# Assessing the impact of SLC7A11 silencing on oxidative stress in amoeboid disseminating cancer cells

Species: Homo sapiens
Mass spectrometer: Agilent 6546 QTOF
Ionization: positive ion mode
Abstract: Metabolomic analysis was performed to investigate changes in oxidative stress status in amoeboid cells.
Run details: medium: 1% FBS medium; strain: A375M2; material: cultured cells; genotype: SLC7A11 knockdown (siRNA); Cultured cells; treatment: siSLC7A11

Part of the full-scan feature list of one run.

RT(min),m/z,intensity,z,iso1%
12.49,1463.614,8.1e3,-,-
12.49,1302.760,7.6e3,-,-
12.49,1182.354,7.3e3,-,-
12.51,1460.064,1.3e4,-,-
12.51,1282.664,1.2e4,-,-
12.51,1160.343,7.1e3,-,-
12.52,1042.131,1.0e4,-,-
12.52,949.382,9.2e3,-,-
12.52,1321.906,8.5e3,-,-
12.52,1156.150,7.5e3,-,-
12.54,1138.593,1.8e4,-,-
12.54,1138.716,1.4e4,-,-
12.54,1136.495,1.3e4,-,-
12.54,1280.777,1.1e4,-,-
12.54,1034.835,9.8e3,-,-
12.54,1138.932,9.2e3,-,-
12.54,1140.372,8.4e3,-,-
12.54,140.948,8.0e3,-,-
12.54,1460.769,7.8e3,-,-
12.54,1463.470,7.6e3,-,-
12.54,1304.530,7.2e3,-,-
12.54,1160.485,6.4e3,-,-
12.54,1329.522,5.9e3,-,-
12.54,1169.256,5.8e3,-,-
12.54,1140.708,5.8e3,-,-
12.56,1155.816,1.4e4,-,-
12.56,1302.786,8.1e3,-,-
12.56,1157.583,5.8e3,-,-
12.57,1136.610,1.1e4,-,-
12.57,1034.944,8.7e3,-,-
12.57,1149.698,8.5e3,-,-
12.57,1300.290,8.0e3,-,-
12.57,1149.587,7.8e3,-,-
12.57,1135.734,6.1e3,-,-
12.57,1150.248,6.0e3,-,-
12.59,1149.815,1.4e4,-,-
12.59,1293.539,1.3e4,-,-
12.59,1035.136,1.0e4,-,-
12.59,1280.670,9.9e3,-,-
12.59,1485.470,9.4e3,-,-
12.59,1035.039,9.0e3,-,-
12.59,1150.151,8.8e3,-,-
12.59,1037.134,7.4e3,-,-
12.59,1035.321,7.0e3,-,-
12.59,1293.785,6.8e3,-,-
12.59,1169.473,6.3e3,-,-
12.59,1037.037,6.0e3,-,-
12.59,1277.956,5.6e3,-,-
12.61,1150.142,9.6e3,-,-
12.61,1158.037,9.1e3,-,-
12.61,1293.291,8.7e3,2,94
12.61,940.937,7.6e3,-,-
12.61,1460.343,7.5e3,-,-
12.61,1150.265,7.2e3,-,-
12.61,1152.367,7.0e3,-,-
12.61,117.930,6.1e3,-,-
12.61,1152.273,5.5e3,-,-
12.61,1152.252,5.3e3,-,-
12.62,1034.931,8.8e3,-,-
12.62,1138.703,8.5e3,-,-
12.62,1149.603,7.3e3,3,160
12.62,1034.732,6.8e3,2,114
12.62,1035.149,6.7e3,-,-
12.62,1293.926,6.3e3,-,-
12.62,949.117,5.5e3,-,-
12.62,610.798,5.4e3,-,-
12.64,1150.034,1.1e4,-,-
12.64,1293.418,9.8e3,-,-
12.64,1035.034,8.7e3,-,-
12.64,1293.170,7.1e3,2,173
12.64,588.817,6.8e3,-,-
12.64,1037.234,5.9e3,-,-
12.66,929.948,9.9e3,-,-
12.66,941.216,6.6e3,-,-
12.67,1277.917,1.6e4,-,-
12.67,1022.746,9.9e3,-,-
12.67,1150.051,6.9e3,-,-
12.67,1040.236,6.6e3,-,-
12.67,273.164,6.4e3,-,-
12.67,450.806,5.3e3,-,-
12.67,242.913,5.2e3,-,-
12.69,1024.636,8.3e3,-,-
12.69,1169.593,6.2e3,-,-
12.69,1135.576,6.1e3,-,-
12.69,1299.550,5.7e3,-,-
12.71,325.112,1.2e4,-,-
12.71,1035.244,7.9e3,-,-
12.71,1150.162,7.0e3,-,-
12.71,1138.145,6.2e3,-,-
12.72,929.675,8.7e3,-,-
12.72,1184.362,7.9e3,-,-
12.72,1190.462,7.3e3,2,104
12.72,1076.601,7.2e3,-,-
12.72,1188.455,7.1e3,2,127
12.72,1024.829,7.1e3,-,-
12.72,1192.865,6.7e3,2,109
12.72,1150.370,6.2e3,-,-
12.72,1193.152,5.2e3,-,-
12.74,1135.814,1.6e4,-,-
12.74,1191.158,1.2e4,-,-
